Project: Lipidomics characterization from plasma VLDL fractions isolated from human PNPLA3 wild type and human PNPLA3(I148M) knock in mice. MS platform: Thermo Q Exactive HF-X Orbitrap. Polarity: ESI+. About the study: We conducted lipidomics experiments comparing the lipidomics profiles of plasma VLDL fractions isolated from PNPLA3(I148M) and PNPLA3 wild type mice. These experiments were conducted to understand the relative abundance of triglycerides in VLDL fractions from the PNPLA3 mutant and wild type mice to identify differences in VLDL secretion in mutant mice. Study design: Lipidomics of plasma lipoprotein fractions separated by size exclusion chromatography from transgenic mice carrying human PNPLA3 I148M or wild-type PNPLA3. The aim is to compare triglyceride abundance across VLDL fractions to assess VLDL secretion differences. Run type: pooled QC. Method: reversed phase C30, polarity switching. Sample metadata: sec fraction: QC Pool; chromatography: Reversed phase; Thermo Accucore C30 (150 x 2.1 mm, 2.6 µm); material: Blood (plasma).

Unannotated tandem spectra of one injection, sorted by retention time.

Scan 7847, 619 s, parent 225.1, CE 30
53.1 0.480
53.5 0.542
54.0 0.522
54.4 0.530
56.2 0.491
68.7 0.606
76.7 0.610
87.4 0.568
102.4 0.525
111.1 0.548
116.8 0.541
155.5 0.609
174.6 0.483
224.9 1.000
224.9 0.674

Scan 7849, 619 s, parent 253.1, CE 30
60.5 0.390
61.0 0.373
62.9 0.478
65.3 0.436
65.4 0.371
66.2 0.352
68.1 0.392
68.1 0.417
68.1 0.525
68.1 0.431
70.8 0.405
71.0 0.409
77.4 0.485
82.0 0.443
91.0 0.410
107.6 0.463
154.3 0.412
190.6 0.375
198.9 0.427
207.2 0.400
208.8 0.475
225.4 1.000

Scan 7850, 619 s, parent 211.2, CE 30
62.8 1.000
65.3 0.790
65.5 0.746
68.2 0.834
72.2 0.757
74.7 0.806
86.2 0.784
138.0 0.735
190.0 0.849

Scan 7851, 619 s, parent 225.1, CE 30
58.0 0.124
60.5 0.126
68.2 0.125
68.2 0.142
70.9 0.135
71.0 0.129
74.3 0.137
79.9 0.129
84.5 0.129
85.2 0.117
88.9 0.139
92.8 0.141
112.5 0.139
118.5 0.126
143.1 0.152
146.1 0.127
161.3 0.129
167.6 0.122
216.4 0.156
220.7 1.000

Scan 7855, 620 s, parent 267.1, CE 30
60.5 0.692
62.8 0.585
62.9 0.638
65.3 0.610
65.4 0.557
73.5 0.668
73.5 0.685
92.8 0.662
102.1 0.780
112.5 0.611
165.3 0.622
178.5 0.625
188.2 0.731
192.5 0.649
225.7 1.000

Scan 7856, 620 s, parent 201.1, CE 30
51.0 0.727
56.6 0.591
57.9 0.667
60.4 0.668
61.4 0.591
62.8 1.000
62.8 0.749
74.0 0.704
77.2 0.775
77.3 0.736
105.5 0.650
141.6 0.754
150.4 0.779
191.9 0.706

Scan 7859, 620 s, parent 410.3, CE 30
53.1 0.408
62.5 0.314
64.3 0.346
66.1 0.352
76.0 0.384
83.6 0.371
85.0 0.361
107.3 0.345
109.5 0.352
116.2 0.353
149.2 0.324
153.0 0.349
210.0 0.377
221.9 0.858
221.9 1.000
301.5 0.620
324.2 0.446

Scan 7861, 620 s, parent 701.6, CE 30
50.4 0.131
64.1 0.182
65.5 0.133
66.1 0.157
68.2 0.175
68.2 0.164
68.3 0.160
71.1 0.158
73.0 0.166
77.5 0.139
84.6 0.165
88.4 0.149
101.9 0.138
104.1 0.143
107.8 0.174
136.2 0.160
221.3 1.000
301.5 0.341
309.2 0.180
449.0 0.169

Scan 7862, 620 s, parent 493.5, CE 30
57.2 0.353
57.5 0.330
62.8 0.306
62.9 0.314
62.9 0.295
63.7 0.281
65.4 0.293
68.1 0.532
70.9 0.353
77.2 0.427
80.8 0.307
84.5 0.380
109.4 0.306
111.0 0.329
112.3 0.350
148.0 0.310
150.2 0.394
162.1 0.315
190.7 0.364
203.4 0.381
224.3 1.000
370.0 0.422
370.0 0.322

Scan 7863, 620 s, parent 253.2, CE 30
62.8 0.540
62.8 0.520
64.2 0.689
65.3 0.482
65.3 0.596
65.3 0.576
70.8 0.548
75.4 0.488
81.7 0.442
84.4 0.429
84.4 0.453
86.5 0.567
92.1 0.531
100.6 0.509
106.1 0.447
155.0 0.599
160.0 0.514
220.4 0.532
224.7 1.000
224.7 0.654

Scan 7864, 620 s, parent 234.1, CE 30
56.9 0.885
62.9 0.873
63.0 0.727
65.2 0.900
66.9 0.962
68.0 1.000
70.8 0.985
81.7 0.909
91.6 0.794
119.7 0.807
216.6 0.975

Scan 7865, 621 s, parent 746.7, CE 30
57.8 0.332
58.6 0.270
58.6 0.270
61.0 0.289
65.6 0.270
68.5 0.318
75.0 0.292
75.8 0.307
77.8 0.321
110.2 0.268
126.1 0.332
146.9 0.290
204.4 0.296
240.1 0.296
301.5 1.000
400.6 0.327
513.9 0.307
553.3 0.306
567.2 0.341
655.2 0.316
717.8 0.305

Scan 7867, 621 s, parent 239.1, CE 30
53.2 0.368
55.6 0.297
55.9 0.325
62.7 0.338
62.7 0.406
63.8 0.333
101.8 0.334
125.2 0.375
131.6 0.316
136.7 0.323
141.1 0.316
147.7 0.361
149.1 0.325
152.6 0.306
222.1 0.646
222.1 1.000

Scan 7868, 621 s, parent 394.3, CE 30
51.9 0.634
58.8 0.623
62.5 0.598
62.5 0.821
62.6 0.616
62.7 0.564
65.0 0.812
67.8 0.758
70.6 0.724
76.9 0.780
82.1 0.618
84.0 0.650
84.1 0.661
87.8 0.532
88.0 0.812
111.0 0.646
121.9 0.655
136.9 0.754
146.9 0.609
177.6 0.683
177.9 0.696
225.6 1.000
225.6 0.954
331.9 0.622
360.8 0.985
377.1 0.703

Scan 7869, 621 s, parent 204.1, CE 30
53.0 0.797
57.4 0.962
57.8 0.799
58.8 0.935
62.5 0.848
62.5 0.796
65.1 0.774
65.1 1.000
65.2 0.846
67.8 0.816
70.6 0.917
70.6 0.957
73.6 0.933
76.6 0.799
83.8 0.830
88.0 0.840
91.6 0.921
101.7 0.883
101.9 0.809
106.2 0.797
118.1 0.830
126.8 0.780
148.0 0.795
175.8 0.813

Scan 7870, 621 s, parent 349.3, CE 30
50.1 0.353
53.5 0.300
63.7 0.388
65.1 0.317
65.1 0.507
65.3 0.328
65.5 0.335
67.4 0.327
77.0 0.379
92.3 0.458
102.1 0.331
107.1 0.378
139.0 0.379
143.4 0.351
149.1 0.378
151.0 0.382
170.3 0.408
175.8 0.338
196.3 0.446
201.0 0.328
224.9 1.000
240.7 0.318
261.5 0.354
270.8 0.386
309.2 0.350

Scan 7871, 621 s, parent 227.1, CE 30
52.7 0.379
53.2 0.487
54.3 0.446
55.8 0.464
59.6 0.467
65.8 0.428
67.4 0.441
68.2 0.459
73.2 0.457
74.5 0.492
93.2 0.417
102.6 0.425
112.4 0.444
224.9 1.000

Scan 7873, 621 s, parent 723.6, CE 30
58.8 0.360
65.4 0.388
70.4 0.371
70.9 0.389
70.9 0.406
77.2 0.465
79.9 0.385
87.2 0.412
88.5 0.458
89.1 0.329
90.0 0.347
92.7 0.341
114.5 0.351
124.2 0.391
125.6 0.341
130.9 0.405
144.8 0.389
156.1 0.410
158.4 0.426
170.8 0.362
224.1 0.417
252.9 0.437
267.6 0.474
295.6 0.375
301.5 1.000
469.3 0.389
558.9 0.427

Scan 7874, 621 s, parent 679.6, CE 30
62.8 0.687
71.0 0.565
77.3 0.491
84.4 0.565
87.6 0.530
88.3 0.515
88.3 0.522
88.3 0.777
93.7 0.501
98.0 0.571
102.1 0.521
139.2 0.505
195.3 0.605
225.6 1.000
243.0 0.521
245.6 0.695
514.0 0.659
573.0 0.618

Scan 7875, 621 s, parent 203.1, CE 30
62.9 0.733
64.7 0.738
74.1 1.000
74.7 0.718
78.7 0.839
80.9 0.865
87.5 0.737
129.8 0.837
173.9 0.823

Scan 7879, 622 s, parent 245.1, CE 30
60.5 0.436
60.6 0.443
62.1 0.390
62.8 0.504
65.5 0.561
68.1 0.450
68.2 0.535
71.0 0.500
74.1 0.542
77.4 0.542
85.8 0.435
86.8 0.379
87.6 0.391
87.8 0.463
92.4 0.451
100.7 0.448
102.1 0.423
125.9 0.422
159.2 0.410
168.9 0.402
224.1 1.000

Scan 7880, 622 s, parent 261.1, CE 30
60.6 0.261
60.6 0.271
63.0 0.240
63.0 0.206
66.8 0.214
68.1 0.248
74.0 0.272
74.1 0.221
74.1 0.206
74.1 0.261
77.2 0.262
81.3 0.227
92.8 0.320
99.6 0.223
117.4 0.209
128.0 0.234
128.4 0.202
130.0 0.207
221.0 0.265
222.8 1.000

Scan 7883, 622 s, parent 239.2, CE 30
58.4 0.434
61.0 0.564
63.4 0.476
66.9 0.603
68.6 0.487
73.2 0.478
90.3 0.429
92.1 0.433
155.5 0.465
217.9 0.476
222.6 0.485
224.6 1.000
224.6 0.515

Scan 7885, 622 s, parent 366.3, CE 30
65.1 0.153
65.5 0.161
65.5 0.163
65.5 0.173
65.5 0.267
65.5 0.167
68.2 0.159
68.2 0.250
71.1 0.183
71.1 0.210
73.8 0.192
77.3 0.150
77.4 0.198
79.5 0.147
80.9 0.196
82.5 0.169
98.1 0.175
102.1 0.243
104.0 0.154
142.9 0.207
203.0 0.166
221.7 1.000
231.0 0.188
301.5 0.234
303.9 0.211
309.3 0.188
327.4 0.203
340.8 0.180

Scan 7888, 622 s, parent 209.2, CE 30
62.8 0.866
63.0 0.844
65.3 1.000
65.3 0.771
65.4 0.832
75.4 0.847
99.8 0.752
100.5 0.724
134.5 0.775
140.0 0.772
183.6 0.721
186.5 0.774
192.4 0.813

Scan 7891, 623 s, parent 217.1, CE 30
52.0 0.744
58.4 0.782
59.7 0.893
64.3 0.769
66.1 0.857
68.3 0.858
100.1 0.817
116.5 0.820
169.2 1.000
180.9 0.846

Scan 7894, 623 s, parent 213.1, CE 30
50.4 0.767
54.8 0.775
58.2 0.764
63.4 0.685
65.3 0.652
65.4 0.846
65.4 0.652
66.2 0.775
68.0 0.901
68.1 1.000
72.1 0.720
74.1 0.812
84.5 0.779
107.4 0.797
111.3 0.739
113.2 0.735
115.2 0.782
116.0 0.737
119.4 0.818
119.9 0.802
121.5 0.746
145.8 0.807
207.1 0.764

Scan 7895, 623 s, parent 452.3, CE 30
51.9 0.331
52.0 0.335
61.1 0.384
61.1 0.410
61.1 0.300
63.5 0.283
63.5 0.312
65.1 0.296
65.4 0.320
66.0 0.310
66.0 0.287
68.7 0.293
71.6 0.378
71.7 0.307
73.0 0.314
75.8 0.288
101.1 0.311
111.7 0.279
112.8 0.312
119.6 0.334
130.5 0.294
141.1 0.318
161.5 0.349
185.6 0.311
221.6 0.853
221.6 1.000
301.5 0.734
442.4 0.350

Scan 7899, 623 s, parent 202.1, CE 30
53.0 0.650
65.3 0.725
65.4 0.823
65.4 0.750
106.7 0.695
119.1 0.838
160.8 0.976
165.4 0.816
168.5 1.000
179.3 0.815

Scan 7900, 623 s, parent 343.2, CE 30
56.0 0.403
58.1 0.412
58.1 0.431
58.9 0.374
60.5 0.404
62.7 0.454
62.8 0.440
65.4 0.406
68.0 0.494
68.0 0.688
73.9 0.400
74.0 0.549
76.3 0.450
90.0 0.397
107.2 0.407
123.6 0.399
125.1 0.409
152.6 0.476
183.3 0.455
216.6 0.421
218.8 0.459
225.2 1.000
262.7 0.529

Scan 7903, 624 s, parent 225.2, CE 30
62.9 0.477
62.9 0.411
63.0 0.482
63.8 0.722
65.5 0.509
71.1 0.439
87.2 0.415
99.2 0.490
102.2 0.459
105.8 0.436
196.3 0.565
225.3 1.000

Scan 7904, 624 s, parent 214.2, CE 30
56.7 0.786
57.9 0.675
61.6 0.708
62.9 0.971
63.0 0.960
63.0 0.654
65.5 0.861
65.5 0.607
68.2 0.848
68.2 0.804
68.2 0.695
71.1 1.000
74.2 0.659
80.2 0.694
80.2 0.656
172.3 0.821

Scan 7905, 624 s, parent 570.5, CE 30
55.0 0.536
58.2 0.623
61.4 0.634
68.1 0.746
77.7 0.672
84.4 0.595
88.4 0.837
88.4 0.621
92.6 0.656
94.1 0.746
94.8 0.623
111.8 0.778
119.1 0.643
126.4 0.577
130.2 0.633
136.4 0.615
138.1 0.627
146.9 0.698
149.9 0.641
159.6 0.719
204.6 0.659
224.6 0.983
224.6 1.000
227.1 0.920
525.9 0.823

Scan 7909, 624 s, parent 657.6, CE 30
51.0 0.110
53.7 0.095
63.0 0.128
65.6 0.122
68.2 0.125
68.2 0.113
70.9 0.105
74.2 0.111
91.9 0.123
106.0 0.134
119.8 0.116
128.4 0.116
142.1 0.100
154.1 0.124
171.4 0.106
220.8 1.000
301.5 0.305
312.6 0.112
367.8 0.116
396.6 0.116
489.9 0.146
613.3 0.119
646.7 0.118
656.1 0.111

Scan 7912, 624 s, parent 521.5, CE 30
54.6 0.378
58.3 0.368
60.4 0.339
62.8 0.423
62.8 0.375
65.4 0.428
70.8 0.556
70.9 0.413
71.0 0.419
71.5 0.429
74.2 0.461
77.1 0.378
77.1 0.561
77.1 0.487
91.8 0.433
92.6 0.359
102.1 0.414
107.4 0.436
138.7 0.389
194.1 0.494
225.4 1.000
448.4 0.450
470.3 0.391

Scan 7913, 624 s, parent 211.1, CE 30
50.2 0.941
53.1 0.845
53.8 1.000
58.0 0.846
77.9 0.817
89.3 0.895
108.4 0.905
143.8 0.938
151.1 0.843
166.1 0.860
206.7 0.982

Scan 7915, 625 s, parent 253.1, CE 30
54.6 0.279
55.2 0.287
62.9 0.455
66.7 0.356
68.1 0.388
71.0 0.374
74.1 0.409
80.8 0.340
92.9 0.387
98.4 0.331
99.5 0.305
133.7 0.341
154.4 0.350
196.0 0.325
224.8 1.000

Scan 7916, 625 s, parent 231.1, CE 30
65.4 0.341
66.1 0.335
80.5 0.363
86.9 0.322
95.5 0.342
102.1 0.337
108.7 0.424
122.7 0.347
224.9 1.000
228.7 0.382

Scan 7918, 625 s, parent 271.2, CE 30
54.0 0.361
54.5 0.430
56.1 0.379
57.8 0.371
65.2 0.382
65.2 0.455
68.0 0.486
68.0 0.438
73.8 0.392
77.8 0.396
118.5 0.374
119.2 0.501
130.4 0.427
138.6 0.463
151.5 0.444
225.4 1.000

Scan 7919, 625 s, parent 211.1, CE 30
51.0 0.668
58.2 0.736
58.4 0.785
58.7 0.753
58.8 0.709
59.6 0.832
63.4 0.823
71.4 0.814
74.5 0.765
102.5 0.746
108.1 0.801
116.8 0.804
199.7 1.000
208.3 0.981

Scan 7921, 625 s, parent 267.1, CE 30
51.6 0.496
62.8 0.469
62.8 0.481
62.8 0.525
65.4 0.548
66.0 0.437
73.3 0.528
77.3 0.504
78.7 0.485
86.4 0.558
87.9 0.535
106.6 0.562
130.4 0.465
145.9 0.441
225.4 1.000
225.4 0.562
248.1 0.505
262.3 0.481

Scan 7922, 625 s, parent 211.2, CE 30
53.4 0.766
62.8 0.850
62.8 0.835
62.8 0.941
62.9 0.808
65.3 0.946
65.3 0.814
71.0 0.799
85.6 0.798
87.6 0.821
126.7 0.843
138.7 0.868
178.0 1.000
178.4 0.984

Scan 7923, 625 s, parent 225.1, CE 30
50.8 0.217
59.3 0.240
60.5 0.269
61.1 0.285
62.8 0.229
64.3 0.199
65.4 0.214
71.1 0.338
77.1 0.228
77.2 0.310
77.3 0.230
210.9 0.271
222.8 0.242
222.8 1.000

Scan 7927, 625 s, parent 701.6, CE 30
60.7 0.616
62.9 0.568
62.9 0.625
63.0 0.581
65.4 0.607
65.4 0.676
65.4 0.632
68.1 0.631
68.1 0.923
68.1 0.589
68.1 0.742
71.0 0.739
74.0 0.613
74.1 0.623
80.9 0.623
82.4 0.713
92.3 0.621
93.6 0.591
104.2 0.671
136.1 0.652
137.2 0.594
182.4 0.667
225.7 1.000
225.7 0.960
229.2 0.627
318.4 0.678

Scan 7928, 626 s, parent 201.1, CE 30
51.5 0.691
52.6 0.711
53.4 0.852
64.0 0.787
70.3 0.768
71.0 0.887
77.3 1.000
80.2 0.764
82.2 0.952
102.2 0.681
107.2 0.818
107.6 0.766
122.7 0.693
141.4 0.810
142.5 0.683

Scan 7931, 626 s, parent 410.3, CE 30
55.4 0.219
63.4 0.215
63.4 0.295
65.8 0.246
66.0 0.217
68.7 0.222
68.8 0.205
74.6 0.273
110.5 0.217
129.6 0.221
131.1 0.215
178.0 0.219
184.4 0.247
192.7 0.218
202.1 0.212
221.9 1.000
222.0 0.424
231.2 0.236
248.8 0.244
301.5 0.409
335.1 0.234

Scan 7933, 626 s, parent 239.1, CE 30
50.5 0.121
65.5 0.148
66.3 0.114
68.6 0.134
71.1 0.150
84.6 0.156
107.2 0.148
147.8 0.139
148.0 0.146
212.4 0.155
220.6 0.150
221.3 1.000
232.7 0.133

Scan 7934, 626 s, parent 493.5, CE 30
50.0 0.249
52.8 0.239
62.1 0.300
62.9 0.369
65.5 0.293
68.0 0.365
68.1 0.277
77.4 0.275
126.3 0.307
147.5 0.252
206.7 0.302
244.8 0.272
271.8 0.285
301.5 0.289
301.5 1.000
307.9 0.282
317.6 0.332
328.9 0.275
448.0 0.346
476.0 0.328

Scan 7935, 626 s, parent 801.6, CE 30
60.4 0.333
60.5 0.366
61.1 0.344
62.8 0.342
62.9 0.360
65.3 0.353
65.4 0.328
65.4 0.356
65.4 0.341
70.9 0.433
77.3 0.320
81.7 0.348
84.7 0.377
98.0 0.299
120.7 0.346
186.7 0.341
188.5 0.327
202.8 0.332
244.8 0.408
301.5 1.000
354.2 0.364
440.3 0.452
483.0 0.354
502.6 0.430
529.3 0.406

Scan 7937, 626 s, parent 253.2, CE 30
53.8 0.477
55.9 0.532
56.1 0.437
63.5 0.493
64.5 0.465
66.0 0.512
66.0 0.523
68.7 0.519
68.7 0.530
78.0 0.444
99.0 0.493
102.1 0.510
108.0 0.484
115.0 0.501
224.2 0.673
224.2 1.000

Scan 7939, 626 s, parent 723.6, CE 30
50.4 0.230
62.9 0.244
63.0 0.213
67.8 0.248
71.0 0.254
77.5 0.216
84.6 0.240
92.7 0.306
103.7 0.243
115.3 0.260
123.7 0.273
128.1 0.246
180.1 0.249
216.1 0.245
222.1 1.000
299.8 0.265
502.7 0.284
505.1 0.289
538.9 0.241
